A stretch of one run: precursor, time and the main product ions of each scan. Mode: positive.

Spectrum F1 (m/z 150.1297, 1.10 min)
mz,intensity
88.966,10
89.981,11
116.928,9
119.071,13
120.074,11
124.009,10
132.081,10
134.096,44
134.943,11
135.104,100
136.103,8
136.917,4
136.938,10

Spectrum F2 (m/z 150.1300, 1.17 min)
mz,intensity
95.074,8
106.069,12
115.091,7
115.960,8
116.933,9
120.078,11
124.014,11
131.926,8
134.095,33
134.116,10
135.103,100
135.938,8
136.071,8
150.126,16

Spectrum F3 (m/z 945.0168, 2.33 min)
mz,intensity
537.861,50
669.860,59
689.728,86
765.713,31
785.678,58
902.702,53
945.005,100

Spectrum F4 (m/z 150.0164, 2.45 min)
mz,intensity
104.007,7
109.889,5
115.958,9
118.925,9
123.102,11
124.009,9
126.994,4
128.964,7
134.095,12
135.101,100
136.108,9
150.014,8

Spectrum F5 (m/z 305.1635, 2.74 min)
mz,intensity
159.956,100
166.951,59
170.926,49
172.936,97
174.899,94
180.922,72
189.047,68
189.086,66
204.975,62
214.911,84
240.961,97
243.929,85
263.902,66
272.923,59

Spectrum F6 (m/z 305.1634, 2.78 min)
mz,intensity
101.951,50
134.924,100
142.067,65
159.112,42
168.993,78
171.890,51
193.077,44
194.898,73
194.932,74
196.848,36
220.993,70
234.931,42
266.884,63
284.901,52

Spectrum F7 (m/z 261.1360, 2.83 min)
mz,intensity
96.940,42
97.988,46
101.947,26
105.006,78
152.929,47
158.966,50
161.923,61
166.904,45
166.927,100
176.965,68
184.948,66
186.076,71
186.935,46
200.917,50

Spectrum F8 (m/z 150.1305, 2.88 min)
mz,intensity
90.979,8
107.069,6
116.059,7
118.063,7
118.921,6
120.078,18
121.085,9
132.082,8
134.003,6
134.096,72
135.103,100
136.103,11
140.062,8
148.110,9

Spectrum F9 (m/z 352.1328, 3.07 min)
mz,intensity
97.028,7
111.008,8
117.049,6
119.036,7
136.060,100
137.064,12
184.943,6
191.055,6
201.067,6
207.934,6
226.866,8
331.204,12
335.127,7
350.181,16

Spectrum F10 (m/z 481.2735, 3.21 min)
mz,intensity
123.041,67
158.961,69
215.116,72
237.912,60
241.065,100
246.057,72
246.882,57
280.874,58
315.877,63
372.832,71
410.382,82
447.389,57
479.091,57
479.270,68

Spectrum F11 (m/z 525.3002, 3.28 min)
mz,intensity
107.961,72
193.996,70
282.909,86
295.355,80
309.066,75
317.105,68
322.990,70
348.911,68
363.066,75
390.148,77
414.026,91
414.812,94
429.822,100
507.120,93

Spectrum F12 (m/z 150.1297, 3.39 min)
mz,intensity
91.055,8
93.056,7
107.073,8
118.067,6
119.073,9
120.081,14
120.926,6
122.020,15
134.096,64
134.120,10
135.103,100
136.109,9
148.107,7

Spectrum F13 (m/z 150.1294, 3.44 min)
mz,intensity
91.055,10
94.070,10
106.063,11
107.069,25
115.055,9
118.067,12
120.078,27
121.077,11
123.060,10
134.095,35
135.060,3
135.103,100
136.109,13

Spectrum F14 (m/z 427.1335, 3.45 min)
mz,intensity
106.903,58
117.070,57
170.133,57
175.107,52
188.120,52
195.096,57
218.044,54
223.997,57
254.006,100
287.119,61
309.902,54
354.052,56
357.175,56
425.242,59

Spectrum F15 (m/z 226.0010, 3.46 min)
mz,intensity
101.950,12
105.069,4
118.061,5
119.058,9
126.963,5
129.884,4
130.954,5
138.967,4
146.070,83
146.971,4
147.076,100
148.080,9
169.014,5
198.922,4

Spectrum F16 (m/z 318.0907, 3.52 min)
mz,intensity
105.034,28
106.042,19
123.009,19
124.048,51
152.032,100
153.023,16
158.948,18
160.982,19
167.052,69
169.057,21
194.026,21
196.131,16
275.893,19
311.898,16

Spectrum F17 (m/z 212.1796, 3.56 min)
mz,intensity
96.093,21
100.989,19
105.069,21
112.086,18
124.113,18
126.126,60
144.059,23
148.046,20
152.142,100
153.145,17
170.152,63
171.152,28
188.926,19
212.177,18

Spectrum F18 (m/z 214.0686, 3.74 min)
mz,intensity
132.067,17
133.072,17
145.070,30
146.083,43
159.079,28
160.087,66
161.093,33
167.092,62
174.099,46
188.117,100
189.121,15
199.038,21
200.038,28
206.048,18

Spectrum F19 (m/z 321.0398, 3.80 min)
mz,intensity
112.051,9
114.066,100
115.069,10
147.034,6
156.952,6
158.085,11
195.043,6
201.039,5
207.053,5
207.974,17
208.976,5
209.974,24
211.995,6
298.177,6

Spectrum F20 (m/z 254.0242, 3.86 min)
mz,intensity
160.090,25
166.080,70
168.924,26
174.103,47
192.025,29
200.042,24
205.032,30
206.044,60
207.048,100
208.161,25
237.996,43
239.995,36
246.003,58
247.003,50

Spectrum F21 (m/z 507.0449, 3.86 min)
mz,intensity
115.081,18
184.081,17
188.118,31
191.102,17
293.092,15
321.876,13
362.407,16
364.947,18
394.880,16
413.274,16
426.125,16
469.329,14
499.130,23
505.033,100

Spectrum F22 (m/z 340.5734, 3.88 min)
mz,intensity
188.114,100
197.049,65
211.095,74
214.920,65
225.071,66
277.914,66
280.941,84
288.037,70
290.044,71
294.098,99
301.106,75
318.039,81
327.041,71
339.052,99

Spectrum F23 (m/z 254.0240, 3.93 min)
mz,intensity
206.048,100
207.050,96
212.941,41
223.985,40
224.991,29
225.987,32
231.996,36
237.998,29
238.998,52
239.995,30
245.003,93
246.005,44
247.002,55
252.012,39

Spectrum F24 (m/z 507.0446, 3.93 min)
mz,intensity
146.092,9
195.124,9
222.149,10
254.006,12
265.018,9
266.026,17
268.030,12
344.927,10
352.056,10
379.898,8
381.447,8
479.968,10
491.999,11
505.034,100

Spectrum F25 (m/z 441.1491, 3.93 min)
mz,intensity
123.043,15
139.068,14
165.043,17
188.116,18
202.133,100
203.137,20
225.152,16
253.144,15
303.150,15
331.180,14
347.194,20
362.217,25
382.821,14
428.124,14

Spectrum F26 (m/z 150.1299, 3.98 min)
mz,intensity
94.074,9
105.065,5
106.061,6
107.071,12
108.083,9
117.068,6
118.067,5
120.079,20
134.095,58
135.070,6
135.102,100
136.017,6
136.105,17
150.127,20

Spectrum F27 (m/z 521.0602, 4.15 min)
mz,intensity
135.107,16
188.112,15
245.099,15
249.119,16
254.018,17
284.985,15
303.899,17
395.157,17
425.114,14
431.168,15
442.478,21
504.015,14
519.053,100
519.191,14

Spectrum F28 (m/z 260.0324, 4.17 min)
mz,intensity
111.006,30
163.029,31
201.957,30
210.972,26
213.057,44
214.054,34
221.069,27
226.024,33
244.007,26
245.001,45
246.002,100
247.002,55
253.007,89
254.011,72

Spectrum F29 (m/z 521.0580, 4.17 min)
mz,intensity
133.102,61
151.966,66
173.082,57
219.997,52
223.149,59
227.016,62
249.141,57
252.011,61
268.031,62
273.078,69
358.108,57
397.038,70
441.114,55
519.052,100

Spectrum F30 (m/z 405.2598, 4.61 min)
mz,intensity
136.059,15
213.110,13
213.141,14
214.118,100
215.123,26
232.124,14
248.941,13
312.910,14
320.899,12
331.114,12
339.229,13
347.183,14
356.180,12
369.160,12

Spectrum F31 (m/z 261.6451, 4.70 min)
mz,intensity
119.086,84
144.090,80
168.017,74
168.086,83
170.068,82
187.101,93
202.028,80
207.040,89
223.104,72
227.100,82
231.139,84
245.214,100
253.109,91
253.137,72

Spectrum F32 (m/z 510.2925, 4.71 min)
mz,intensity
258.927,70
262.939,64
309.381,70
329.164,84
332.219,77
355.131,88
362.058,78
375.179,66
407.223,100
414.873,74
439.210,70
456.250,65
472.233,69
474.259,65

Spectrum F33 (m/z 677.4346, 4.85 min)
mz,intensity
107.968,86
126.896,77
205.046,82
294.860,74
348.083,75
360.897,80
454.986,74
460.061,89
470.242,80
483.265,82
519.389,86
539.806,75
550.914,77
611.334,100

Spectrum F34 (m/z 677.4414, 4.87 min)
mz,intensity
226.953,67
252.973,86
293.099,68
388.189,75
412.287,68
431.147,100
462.942,70
509.220,72
513.077,97
518.822,74
592.894,70
599.869,74
619.376,81
660.416,79

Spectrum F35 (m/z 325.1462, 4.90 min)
mz,intensity
107.961,15
142.066,18
147.074,16
160.069,15
160.921,15
170.058,100
171.058,17
205.091,16
212.070,17
214.050,16
234.927,14
260.041,15
262.031,16
283.049,14

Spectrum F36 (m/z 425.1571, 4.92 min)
mz,intensity
166.945,3
170.059,16
223.164,3
224.066,100
225.068,19
240.032,3
242.077,12
243.090,3
244.026,3
250.059,3
258.036,6
259.056,2
276.050,5
287.142,3

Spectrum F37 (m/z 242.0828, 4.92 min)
mz,intensity
77.038,13
101.947,14
111.047,10
115.055,58
116.054,21
119.960,10
132.959,12
151.148,11
170.057,100
171.056,11
208.006,21
226.018,43
227.032,13
239.997,13

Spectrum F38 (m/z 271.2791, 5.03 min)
mz,intensity
95.082,13
99.118,14
109.100,13
132.930,15
135.084,13
137.138,12
162.050,20
196.073,12
210.855,13
213.086,12
225.089,14
240.233,100
241.230,14
255.248,15

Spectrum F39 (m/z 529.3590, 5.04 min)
mz,intensity
272.930,68
287.072,45
289.174,57
318.905,46
321.084,52
323.116,51
361.231,100
363.147,49
363.215,92
385.078,66
391.156,54
395.482,70
416.083,44
469.280,60

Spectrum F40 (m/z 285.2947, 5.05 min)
mz,intensity
109.101,17
115.053,31
117.072,15
128.058,22
129.070,21
141.066,27
153.066,32
155.056,14
155.084,22
166.071,14
179.080,23
183.169,23
240.228,100
241.232,22

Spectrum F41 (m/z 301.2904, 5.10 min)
mz,intensity
97.106,7
105.070,6
109.099,7
123.115,7
125.025,5
171.114,6
182.070,7
183.172,12
211.075,5
219.083,5
240.230,100
240.266,10
241.232,13
242.235,9

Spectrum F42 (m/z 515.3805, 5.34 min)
mz,intensity
180.184,28
209.109,26
251.121,30
289.109,28
329.241,99
330.246,45
347.257,100
348.258,66
371.116,30
372.863,29
373.978,38
375.242,44
431.308,41
500.229,30

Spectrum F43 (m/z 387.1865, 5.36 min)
mz,intensity
125.093,19
143.079,19
146.998,18
177.057,18
199.054,19
215.057,18
231.061,20
295.119,18
337.140,44
347.184,19
355.148,72
356.150,30
369.166,100
370.168,23

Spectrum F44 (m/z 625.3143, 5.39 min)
mz,intensity
164.910,70
226.941,83
247.141,100
307.155,73
359.183,89
375.870,78
381.964,83
383.206,87
402.917,75
415.202,83
417.077,76
464.974,78
565.263,75
622.029,71

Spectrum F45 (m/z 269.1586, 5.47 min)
mz,intensity
128.061,40
129.070,37
141.070,85
143.085,58
153.068,60
155.081,47
165.068,91
166.075,100
167.084,58
168.088,45
178.076,51
179.082,44
180.091,39
181.101,40

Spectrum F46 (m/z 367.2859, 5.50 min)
mz,intensity
98.975,15
123.083,19
125.093,18
188.905,19
196.192,20
197.200,77
198.202,17
204.912,18
219.021,17
270.931,20
278.880,21
281.257,100
282.261,19
327.085,15

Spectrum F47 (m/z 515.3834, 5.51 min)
mz,intensity
163.072,14
251.203,17
272.154,16
297.247,14
319.232,15
329.233,26
345.240,42
347.249,36
379.870,14
425.298,17
458.396,100
497.335,25
513.266,14
513.354,56

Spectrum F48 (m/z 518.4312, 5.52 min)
mz,intensity
194.932,11
203.181,10
220.934,10
273.221,15
298.876,11
302.842,10
307.135,12
329.240,10
334.997,10
347.259,10
379.328,10
458.399,100
459.404,54
516.369,15

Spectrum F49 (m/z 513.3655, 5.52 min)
mz,intensity
122.102,47
213.054,45
232.938,45
327.228,45
329.247,74
345.242,100
345.311,55
346.246,43
347.254,42
357.093,48
404.795,43
429.307,50
495.352,44
511.333,69

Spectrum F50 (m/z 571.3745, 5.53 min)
mz,intensity
145.103,72
158.956,69
207.117,76
222.939,75
237.115,75
252.179,75
307.222,71
317.900,100
332.950,75
442.366,83
490.767,89
530.264,75
548.260,86
569.287,86

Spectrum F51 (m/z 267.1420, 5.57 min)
mz,intensity
128.062,55
129.070,36
141.069,56
152.061,30
155.083,27
165.067,98
166.073,41
167.084,28
171.083,28
178.077,100
179.083,95
191.082,79
192.091,40
207.116,29

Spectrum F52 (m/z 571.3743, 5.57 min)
mz,intensity
175.136,14
262.936,20
295.151,13
331.125,14
371.136,15
386.924,12
396.872,14
415.190,13
418.946,22
486.210,13
487.115,18
527.148,13
533.270,13
571.367,100

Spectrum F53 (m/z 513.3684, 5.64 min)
mz,intensity
117.958,10
159.014,10
187.004,9
191.106,11
266.904,9
276.161,10
305.147,12
345.240,100
346.241,12
365.229,10
373.236,25
429.299,28
437.062,11
511.342,12

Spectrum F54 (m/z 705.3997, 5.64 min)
mz,intensity
122.069,83
179.053,71
330.905,71
337.132,100
359.270,62
420.271,69
425.083,63
435.050,72
438.203,67
475.176,71
575.994,69
620.210,67
638.344,82
639.362,72

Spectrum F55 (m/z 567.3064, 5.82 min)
mz,intensity
100.113,19
107.088,15
114.127,28
121.108,18
147.080,17
163.113,15
186.103,15
213.164,19
331.110,16
342.097,15
447.250,50
448.254,32
448.286,16
507.273,100

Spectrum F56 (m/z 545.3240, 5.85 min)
mz,intensity
133.097,28
137.057,59
147.115,18
177.089,25
185.128,19
199.147,19
203.104,100
205.116,27
221.150,18
245.192,24
271.204,26
389.248,20
390.254,24
407.261,21

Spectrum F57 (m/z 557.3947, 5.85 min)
mz,intensity
200.100,42
251.117,76
251.136,62
329.241,94
330.239,52
389.268,100
390.280,56
391.274,48
403.177,41
417.265,40
461.316,40
497.352,59
499.357,44
555.367,48

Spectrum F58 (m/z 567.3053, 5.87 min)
mz,intensity
123.045,19
197.060,19
217.090,20
242.966,18
256.113,19
327.095,18
334.207,20
384.785,18
386.235,17
507.269,45
508.277,43
509.211,19
510.281,20
567.298,100

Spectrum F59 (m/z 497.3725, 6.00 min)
mz,intensity
103.035,41
118.047,37
127.104,32
158.958,58
229.110,33
236.146,41
307.154,32
321.251,30
329.242,100
347.926,36
357.242,34
413.297,51
414.304,38
479.352,35

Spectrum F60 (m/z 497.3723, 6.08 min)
mz,intensity
191.101,16
192.110,7
245.191,5
273.180,6
329.244,100
329.307,4
330.250,19
337.015,3
357.235,11
395.286,8
396.286,4
413.301,32
414.307,16
479.350,4

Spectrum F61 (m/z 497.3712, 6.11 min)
mz,intensity
121.065,16
158.959,16
175.100,16
191.101,36
192.108,43
194.938,17
226.951,18
269.026,16
289.158,23
329.243,100
330.249,69
413.309,71
414.301,41
479.349,19

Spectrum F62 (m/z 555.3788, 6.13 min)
mz,intensity
112.969,24
223.019,27
300.706,30
304.896,24
327.233,31
349.161,26
387.255,100
391.093,24
416.258,32
451.868,25
466.865,29
471.304,48
494.287,33
495.344,68

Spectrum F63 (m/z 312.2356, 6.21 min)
mz,intensity
95.051,15
98.983,100
107.970,14
135.049,15
151.109,15
154.081,19
154.130,15
176.934,16
203.141,16
239.991,16
267.916,15
278.943,16
293.212,17
294.235,19

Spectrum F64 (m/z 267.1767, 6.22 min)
mz,intensity
91.057,9
98.984,100
105.067,9
110.110,12
112.981,9
115.076,9
134.938,8
143.085,8
145.102,8
149.017,8
149.095,9
165.070,15
181.098,8
211.109,10

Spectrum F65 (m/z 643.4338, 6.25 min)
mz,intensity
131.016,73
291.802,75
366.888,78
367.223,75
387.170,81
391.155,76
401.161,69
430.966,73
438.889,82
489.189,90
505.119,100
553.313,87
568.414,76
612.383,81

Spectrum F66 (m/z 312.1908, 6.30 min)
mz,intensity
95.083,53
131.083,50
133.028,45
135.075,76
136.989,100
145.103,39
154.998,98
156.005,48
173.133,51
181.012,51
191.018,53
191.109,54
213.155,51
215.172,78

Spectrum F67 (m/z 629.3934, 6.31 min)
mz,intensity
145.112,8
201.157,7
208.966,7
216.179,7
289.142,7
289.955,9
315.193,13
328.807,7
337.172,100
338.177,25
340.207,7
367.178,9
446.147,7
473.227,6

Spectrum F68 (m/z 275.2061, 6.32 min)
mz,intensity
105.069,79
109.103,42
115.053,50
117.070,100
121.101,38
123.077,32
131.085,71
135.077,42
143.087,31
145.100,68
149.058,32
157.101,53
159.118,46
169.099,38

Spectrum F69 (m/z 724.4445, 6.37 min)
mz,intensity
233.081,28
301.217,25
369.207,30
494.235,28
554.223,26
577.022,24
591.284,23
591.351,30
643.396,31
668.483,22
704.436,100
705.437,45
706.420,33
717.066,24

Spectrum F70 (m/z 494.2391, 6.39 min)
mz,intensity
109.100,21
143.022,25
256.904,19
329.236,28
352.224,23
355.217,20
374.189,27
434.137,23
434.205,100
435.213,20
436.206,43
437.201,23
492.262,20
492.292,34

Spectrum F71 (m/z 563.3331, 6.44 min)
mz,intensity
115.038,53
123.116,56
144.024,72
158.057,56
203.042,54
226.968,54
255.980,58
291.137,54
345.207,56
357.168,55
358.147,55
363.224,82
364.309,56
495.353,100

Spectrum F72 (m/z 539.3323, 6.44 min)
mz,intensity
98.974,29
113.096,17
137.129,17
157.087,18
200.944,32
223.090,16
226.950,17
260.139,16
269.228,28
293.181,16
323.231,16
336.949,17
453.176,18
537.340,100

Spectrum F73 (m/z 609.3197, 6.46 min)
mz,intensity
177.052,6
178.058,13
407.266,5
429.239,4
479.793,4
489.255,14
490.266,6
491.269,4
538.260,7
549.284,100
550.285,31
550.391,5
551.284,4
567.291,11

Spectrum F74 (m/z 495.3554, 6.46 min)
mz,intensity
107.968,21
191.099,32
192.116,21
209.111,21
227.076,23
251.203,21
259.173,21
302.115,21
327.224,85
329.242,59
347.257,23
440.132,21
477.333,34
493.319,100

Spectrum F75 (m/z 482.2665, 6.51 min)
mz,intensity
105.068,78
106.074,82
118.978,92
203.188,72
225.074,82
255.203,74
262.924,76
269.234,74
319.101,100
366.904,69
397.253,71
417.237,69
451.204,85
480.231,85

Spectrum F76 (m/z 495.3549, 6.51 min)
mz,intensity
235.139,31
239.235,28
257.242,54
288.934,29
313.209,37
313.270,44
327.227,100
328.233,59
329.240,34
355.219,34
411.289,52
413.308,31
477.341,50
493.294,66

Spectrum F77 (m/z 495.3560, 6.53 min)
mz,intensity
97.101,17
123.116,27
192.113,22
239.233,23
257.244,22
296.204,16
313.271,60
314.278,25
327.228,100
328.233,26
329.243,36
355.223,22
411.284,23
493.297,36

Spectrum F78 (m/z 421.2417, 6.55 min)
mz,intensity
109.910,13
120.967,15
132.984,14
133.102,14
141.085,15
146.980,80
147.121,15
203.047,27
219.106,12
221.054,50
321.145,100
321.233,17
322.147,20
347.244,14

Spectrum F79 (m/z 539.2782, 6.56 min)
mz,intensity
121.101,89
169.099,95
179.074,77
193.077,94
243.053,83
246.938,86
288.920,79
291.163,91
332.916,80
386.172,80
409.165,86
452.205,92
506.305,85
519.343,100

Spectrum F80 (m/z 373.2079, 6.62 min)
mz,intensity
115.036,17
206.928,10
209.074,8
259.170,8
299.009,8
323.162,10
333.203,61
334.211,12
341.172,24
342.176,8
342.303,9
355.186,100
356.188,21
357.192,12

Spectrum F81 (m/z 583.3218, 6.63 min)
mz,intensity
104.990,10
157.105,13
159.119,11
231.073,12
310.127,12
316.139,16
381.307,12
393.248,11
396.896,12
402.063,12
425.850,11
515.315,100
516.333,63
517.325,19

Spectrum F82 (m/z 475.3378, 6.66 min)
mz,intensity
95.086,36
97.029,27
109.028,100
109.098,57
110.102,33
123.115,32
127.035,66
152.153,22
239.233,26
240.240,22
313.274,49
314.278,49
383.285,38
473.347,31

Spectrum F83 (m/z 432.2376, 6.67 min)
mz,intensity
147.078,26
158.961,47
160.079,30
202.166,32
209.018,27
224.087,30
226.953,27
228.969,27
282.167,27
357.139,44
367.128,28
385.168,32
396.245,100
397.256,31

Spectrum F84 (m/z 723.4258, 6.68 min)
mz,intensity
171.953,9
181.080,10
226.950,10
333.203,10
336.889,10
350.884,11
355.191,16
356.186,12
362.916,9
373.197,100
374.204,15
375.198,10
403.280,10
449.159,11

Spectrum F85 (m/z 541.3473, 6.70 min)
mz,intensity
203.047,82
238.142,99
239.224,85
245.236,74
247.025,87
290.990,76
361.165,74
362.009,69
377.310,88
399.301,78
411.299,71
421.306,78
479.352,100
481.320,95

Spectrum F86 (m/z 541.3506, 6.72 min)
mz,intensity
174.100,23
213.159,33
251.184,28
256.127,31
302.127,23
329.247,52
330.245,27
371.258,35
395.302,27
455.308,26
479.354,40
481.328,37
482.360,27
539.371,100

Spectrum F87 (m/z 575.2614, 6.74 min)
mz,intensity
209.129,5
265.088,5
305.090,5
307.101,27
308.099,5
308.250,5
309.116,100
309.169,5
310.116,13
323.092,10
325.110,26
326.111,5
327.125,34
344.125,5

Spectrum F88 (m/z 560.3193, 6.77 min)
mz,intensity
155.084,10
157.099,9
183.113,8
193.097,7
211.145,13
271.165,31
289.151,10
291.134,94
292.137,20
293.150,33
309.116,100
310.118,31
327.125,41
328.131,15

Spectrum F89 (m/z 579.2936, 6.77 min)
mz,intensity
169.032,3
251.074,2
293.140,3
294.138,2
307.099,5
308.249,2
309.115,100
310.118,21
311.118,5
313.114,5
315.135,5
327.126,28
328.128,10
329.150,3

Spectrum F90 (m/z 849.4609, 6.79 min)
mz,intensity
307.099,3
309.116,100
310.118,22
311.121,3
325.108,3
327.126,36
328.131,8
579.277,3

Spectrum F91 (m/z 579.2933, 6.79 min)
mz,intensity
255.102,3
293.133,4
309.115,100
309.241,2
310.118,20
311.136,5
312.115,2
312.156,3
313.113,2
315.130,4
327.126,29
328.128,4
345.127,2
347.165,2

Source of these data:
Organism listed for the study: Scleractinia
MS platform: maXis
Preparation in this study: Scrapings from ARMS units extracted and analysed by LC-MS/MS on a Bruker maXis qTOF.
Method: maXis qTOF LC-MS
Setting: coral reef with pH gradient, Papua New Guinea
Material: ARMS unit scrapings
Data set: Papua New Guinea pH gradient ARMS
